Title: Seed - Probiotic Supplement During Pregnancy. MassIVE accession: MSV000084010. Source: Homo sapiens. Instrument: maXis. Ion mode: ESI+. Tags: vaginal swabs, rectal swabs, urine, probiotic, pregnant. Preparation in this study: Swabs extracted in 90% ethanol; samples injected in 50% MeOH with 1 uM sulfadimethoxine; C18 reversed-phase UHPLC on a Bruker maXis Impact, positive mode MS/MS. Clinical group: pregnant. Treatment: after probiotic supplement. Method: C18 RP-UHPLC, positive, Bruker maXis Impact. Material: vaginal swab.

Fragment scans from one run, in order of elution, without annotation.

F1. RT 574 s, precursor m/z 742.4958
masses: [742.4954, 719.4902, 115.0741]
heights: [1000, 49, 44]

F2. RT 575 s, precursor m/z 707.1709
masses: [707.1707, 184.0729, 357.0649, 355.0698, 281.0527, 342.0144, 356.0695, 223.0649, 431.0929, 175.1314, 299.0609, 300.0649, 90.9757, 285.0116, 108.0824, 361.0264]
heights: [1000, 31, 23, 21, 12, 12, 12, 12, 11, 11, 11, 10, 9, 9, 9, 9]

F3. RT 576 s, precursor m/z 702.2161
masses: [355.0700, 223.0652, 356.0654, 357.0672, 281.0529, 184.0701, 266.9980, 299.0646, 117.0914, 371.1012, 285.0009, 360.0289, 373.0998, 342.0162, 341.0200, 73.0471, 300.0615, 359.0307, 224.0622, 340.2837, 372.0960]
heights: [1000, 374, 356, 345, 288, 283, 279, 270, 255, 187, 161, 158, 149, 147, 139, 130, 120, 109, 106, 105, 103]

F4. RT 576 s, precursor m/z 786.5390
masses: [786.5417, 184.0721, 783.8650, 783.5366, 784.2024, 784.5549, 185.0747, 784.8698]
heights: [1000, 218, 103, 81, 67, 47, 29, 21]

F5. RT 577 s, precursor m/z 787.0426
masses: [787.0443, 184.0728, 783.8750, 784.2065, 785.5308, 783.5336, 784.5435, 784.8743, 185.0764, 505.3455, 284.8107, 186.1239, 342.7734]
heights: [1000, 147, 70, 58, 56, 39, 34, 20, 14, 13, 12, 12, 11]

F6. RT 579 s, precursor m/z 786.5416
masses: [786.5413, 184.0725, 783.8784, 783.5397, 784.2047, 784.5391, 284.8101, 337.1030, 175.1300]
heights: [1000, 53, 30, 26, 14, 11, 9, 6, 5]

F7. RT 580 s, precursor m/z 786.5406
masses: [786.5408, 184.0733, 783.8701, 784.2086, 783.5397, 784.5535, 284.8122, 447.2960]
heights: [1000, 38, 34, 24, 15, 14, 9, 5]

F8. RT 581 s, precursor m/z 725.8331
masses: [725.8294, 725.4948, 726.1656, 726.2726, 725.3867]
heights: [1000, 963, 811, 27, 25]

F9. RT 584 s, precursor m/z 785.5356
masses: [785.5302, 184.0713, 783.5374, 783.8768, 726.1715, 783.1705, 284.8130]
heights: [1000, 474, 275, 229, 98, 80, 78]

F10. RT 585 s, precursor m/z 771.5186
masses: [771.5179, 117.0882, 284.8128, 244.1635, 447.2898, 737.4902, 748.5092, 769.8608]
heights: [1000, 122, 62, 56, 54, 54, 51, 50]

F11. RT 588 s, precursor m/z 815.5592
masses: [815.5625, 184.0701]
heights: [1000, 34]

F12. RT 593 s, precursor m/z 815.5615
masses: [815.5615, 190.8990]
heights: [1000, 6]

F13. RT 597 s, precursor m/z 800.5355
masses: [800.5403, 505.3307, 563.3738, 621.4149, 679.4661, 737.5007, 389.2534, 447.2919, 233.1745, 115.0705, 796.5343, 331.2085, 564.3885, 795.5438, 311.1806, 619.3929, 117.0901]
heights: [1000, 156, 143, 113, 97, 90, 85, 83, 66, 61, 58, 56, 54, 53, 51, 49, 47]

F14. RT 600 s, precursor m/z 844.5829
masses: [844.5837, 284.8138, 190.8986, 842.2336]
heights: [1000, 28, 24, 23]

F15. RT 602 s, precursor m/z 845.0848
masses: [845.0846, 843.5698, 841.9152, 842.5878, 284.8131]
heights: [1000, 67, 14, 11, 10]

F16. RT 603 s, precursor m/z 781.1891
masses: [781.1884, 355.0678, 356.0734, 357.0682, 725.8305, 299.0609, 431.0855, 361.0302, 726.1695, 225.0620, 373.0969, 223.0636, 371.0990, 429.0869, 358.0684, 341.0199, 283.0474, 297.0817, 281.0520, 725.4963, 359.0316, 282.0528]
heights: [1000, 70, 44, 27, 23, 22, 21, 17, 16, 16, 16, 16, 16, 15, 15, 15, 15, 14, 12, 12, 12, 11]

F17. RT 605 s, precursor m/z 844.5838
masses: [844.5820, 264.2711, 265.2717, 447.2884, 80.9476, 117.0908, 843.0770, 215.1470, 841.9216]
heights: [1000, 9, 8, 7, 6, 6, 6, 6, 5]

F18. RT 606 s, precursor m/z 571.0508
masses: [571.0529, 569.4452]
heights: [1000, 52]

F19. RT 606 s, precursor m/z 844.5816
masses: [844.5824, 264.2690, 621.4141, 842.5862, 117.0901]
heights: [1000, 11, 8, 7, 5]

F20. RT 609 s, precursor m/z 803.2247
masses: [803.2219, 745.1827, 190.9008, 191.8993]
heights: [1000, 82, 41, 38]

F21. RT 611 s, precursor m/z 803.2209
masses: [803.2253, 496.3257, 745.5169]
heights: [1000, 53, 46]

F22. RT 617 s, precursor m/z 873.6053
masses: [873.6035, 190.9005]
heights: [1000, 20]

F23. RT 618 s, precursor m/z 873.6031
masses: [873.6039, 190.9027]
heights: [1000, 10]

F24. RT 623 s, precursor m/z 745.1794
masses: [745.1780, 190.9026]
heights: [1000, 29]

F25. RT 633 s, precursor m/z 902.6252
masses: [902.6229, 69.0432]
heights: [1000, 14]

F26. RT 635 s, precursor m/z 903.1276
masses: [903.1265, 901.6113]
heights: [1000, 29]

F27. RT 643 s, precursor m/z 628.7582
masses: [628.7599, 223.0612, 268.8705, 355.0710, 117.9585]
heights: [1000, 202, 69, 62, 53]

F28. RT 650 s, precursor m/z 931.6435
masses: [931.6470]
heights: [1000]

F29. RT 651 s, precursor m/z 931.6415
masses: [931.6440, 932.0547]
heights: [1000, 36]

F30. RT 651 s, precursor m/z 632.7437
masses: [629.4283, 629.7628, 629.0923, 630.0903, 505.3421, 630.4278, 628.7524, 250.8637, 621.4170, 115.9613, 629.5686, 223.0621]
heights: [1000, 779, 608, 137, 82, 68, 60, 59, 58, 40, 40, 38]
